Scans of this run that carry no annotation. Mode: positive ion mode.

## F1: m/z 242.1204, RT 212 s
224.185, 100
225.237, 47
182.060, 29
200.104, 28
196.027, 17
214.123, 16
210.153, 15
206.142, 15
160.921, 7
199.178, 7
163.169, 5
197.150, 5
168.190, 5
207.094, 4
194.196, 4
107.114, 3
140.140, 3
162.145, 3

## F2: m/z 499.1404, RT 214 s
443.079, 100
245.094, 35
387.016, 32
189.031, 26
198.992, 20
499.141, 9

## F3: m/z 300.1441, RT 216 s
282.210, 100
283.142, 93
265.077, 25
264.125, 25
207.213, 18
226.045, 18
281.203, 16
244.189, 16
206.247, 15
268.146, 13
125.156, 12
225.136, 12
257.190, 12
168.066, 12
241.940, 12
240.099, 10
190.090, 10
200.094, 9

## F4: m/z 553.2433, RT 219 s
495.191, 100
439.128, 59
195.041, 25
369.184, 7
295.993, 7
232.247, 6
197.192, 6
238.900, 6
189.109, 6
437.095, 6
170.987, 5
99.898, 5

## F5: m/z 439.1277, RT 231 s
313.114, 100
195.009, 75
383.004, 38
439.133, 30
283.041, 8
421.263, 6
259.056, 3
179.095, 3
164.994, 2
209.141, 2
409.195, 2
378.885, 2

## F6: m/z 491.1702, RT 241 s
449.123, 100
435.115, 26
393.071, 21
449.796, 2
474.147, 2

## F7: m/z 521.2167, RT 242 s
504.219, 100
503.210, 96
460.965, 56
463.215, 39
502.340, 33
237.215, 28
435.736, 28
477.220, 24
488.660, 18
485.278, 17
135.087, 16
461.997, 16
458.389, 15
211.208, 15
479.408, 14
494.928, 13
219.195, 12
431.109, 10

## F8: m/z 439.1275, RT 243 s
313.067, 100
195.004, 76
383.028, 34
283.020, 8
421.207, 4
165.068, 3
178.971, 3
259.087, 2

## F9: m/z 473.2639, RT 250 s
455.284, 100
413.046, 91
415.149, 90
454.659, 82
429.144, 52
437.387, 41
456.299, 41
388.899, 31
413.914, 31
417.143, 30
357.191, 30
375.378, 19
401.350, 19
320.161, 17
412.164, 17
441.301, 16
445.394, 15
207.228, 14

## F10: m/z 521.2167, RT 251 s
504.272, 100
503.421, 85
461.026, 85
485.037, 40
211.144, 38
237.194, 38
502.207, 27
463.246, 26
375.085, 16
265.203, 15
465.396, 15
285.159, 15
479.140, 14
472.137, 13
475.171, 12
422.518, 12
477.006, 12
447.359, 12

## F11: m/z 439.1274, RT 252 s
313.083, 100
194.997, 71
383.010, 37
283.063, 6
179.001, 3
421.274, 3
165.066, 3
409.166, 2

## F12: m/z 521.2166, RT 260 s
503.361, 100
504.306, 61
460.988, 49
485.235, 38
512.855, 30
463.102, 27
465.063, 26
483.209, 26
502.512, 24
477.568, 23
448.012, 18
373.171, 16
407.057, 16
476.813, 15
343.186, 13
458.338, 13
453.344, 11
511.797, 11

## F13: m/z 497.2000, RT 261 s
441.133, 100
440.132, 88
497.197, 80
195.042, 75
370.186, 55
371.188, 51
196.045, 38
314.123, 30
181.026, 22
197.046, 22
369.182, 21
315.125, 19
313.120, 18
439.127, 16
165.031, 10
284.112, 10
182.029, 9
127.015, 9

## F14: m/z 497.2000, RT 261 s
440.183, 100
441.053, 81
439.249, 22
370.203, 10
371.180, 6
195.037, 4
369.203, 3

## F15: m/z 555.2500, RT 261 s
497.285, 100
496.177, 97
495.183, 32
429.323, 7
255.051, 4
470.232, 4
498.152, 4
537.324, 3
527.367, 3
253.283, 2

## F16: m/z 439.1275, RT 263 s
313.105, 100
195.007, 61
383.040, 33
283.085, 8
179.100, 2

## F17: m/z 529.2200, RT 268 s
403.215, 100
227.068, 69
127.015, 50
229.073, 47
228.071, 44
245.094, 25
401.209, 22
402.212, 20
246.097, 19
197.057, 15
247.099, 14
529.224, 14
129.020, 10
241.062, 10
242.066, 8
128.019, 7
243.067, 7
189.031, 7

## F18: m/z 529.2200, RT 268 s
403.196, 100
402.241, 67
227.064, 42
401.272, 29
228.045, 24
229.066, 19
473.166, 6
126.986, 6
472.171, 4
373.187, 3
372.177, 3
197.059, 3

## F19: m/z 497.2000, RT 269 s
441.134, 100
195.042, 91
440.132, 80
497.197, 73
196.045, 45
370.186, 44
371.188, 39
197.046, 30
314.124, 23
181.026, 19
315.126, 16
439.128, 15
369.183, 14
313.120, 12
165.031, 10
284.113, 8
127.016, 7
182.030, 7

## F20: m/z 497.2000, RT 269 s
440.188, 100
441.084, 92
439.190, 20
370.189, 8
371.194, 5
195.034, 5
441.773, 3
195.996, 2
369.209, 2

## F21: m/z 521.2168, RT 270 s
504.473, 100
503.154, 93
463.213, 67
121.065, 58
472.170, 38
459.419, 37
320.767, 28
436.193, 24
401.377, 24
486.158, 22
131.158, 21
453.193, 19
277.098, 16
488.490, 15
446.229, 14
109.150, 12
476.382, 12
436.883, 11

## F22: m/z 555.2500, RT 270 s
496.164, 100
497.269, 85
495.227, 36
429.234, 9
255.147, 6
428.283, 3
537.243, 2

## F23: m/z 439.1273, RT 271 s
195.042, 100
313.120, 58
439.128, 57
165.031, 12
189.031, 7
283.109, 6
383.066, 6
245.094, 6
127.015, 5
179.047, 4
227.047, 4
209.057, 3
257.057, 3
113.000, 2
297.125, 2

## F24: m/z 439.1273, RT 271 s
194.972, 100
313.105, 69
382.994, 39
283.079, 6
165.079, 4
259.160, 3
179.063, 2
245.128, 2

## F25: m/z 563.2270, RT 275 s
495.191, 100
439.128, 76
195.042, 31
369.182, 24
313.120, 8
283.109, 3
181.026, 2
245.093, 2
179.048, 2
165.031, 2
383.067, 2

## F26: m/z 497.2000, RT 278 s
195.042, 100
441.134, 97
440.132, 73
497.197, 68
196.045, 51
197.046, 35
370.186, 31
371.188, 28
314.123, 18
181.026, 14
439.128, 13
315.126, 12
369.182, 12
165.031, 11
313.120, 10
127.015, 7
246.097, 6
284.112, 6

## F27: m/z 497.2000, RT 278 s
441.076, 100
440.181, 95
439.163, 18
195.046, 5
370.173, 5
371.169, 4
441.719, 3
196.018, 2

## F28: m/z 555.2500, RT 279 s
497.216, 100
496.172, 81
495.106, 23
429.092, 8
537.208, 4
538.329, 2
255.000, 2

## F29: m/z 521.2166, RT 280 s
504.233, 100
461.127, 76
462.767, 41
453.190, 38
503.154, 30
458.381, 29
447.486, 24
428.102, 24
409.317, 23
485.452, 22
303.224, 22
478.407, 21
484.759, 17
195.092, 17
349.122, 15
514.253, 14
135.045, 13
463.451, 12

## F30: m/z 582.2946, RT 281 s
495.137, 100
523.113, 11
522.136, 7
573.615, 7
525.397, 5
509.208, 5
546.330, 4
521.112, 4
523.986, 4
565.433, 4
570.377, 3
564.503, 3
547.510, 3
529.367, 3
519.421, 3
495.912, 3
499.265, 2

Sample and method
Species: Homo sapiens
Acquired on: LTQ Velos ETD
This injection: clinical group: reference population (no known metabolic disease); material: cerebrospinal fluid; method: lipidomics LC-MS/MS positive mode
Data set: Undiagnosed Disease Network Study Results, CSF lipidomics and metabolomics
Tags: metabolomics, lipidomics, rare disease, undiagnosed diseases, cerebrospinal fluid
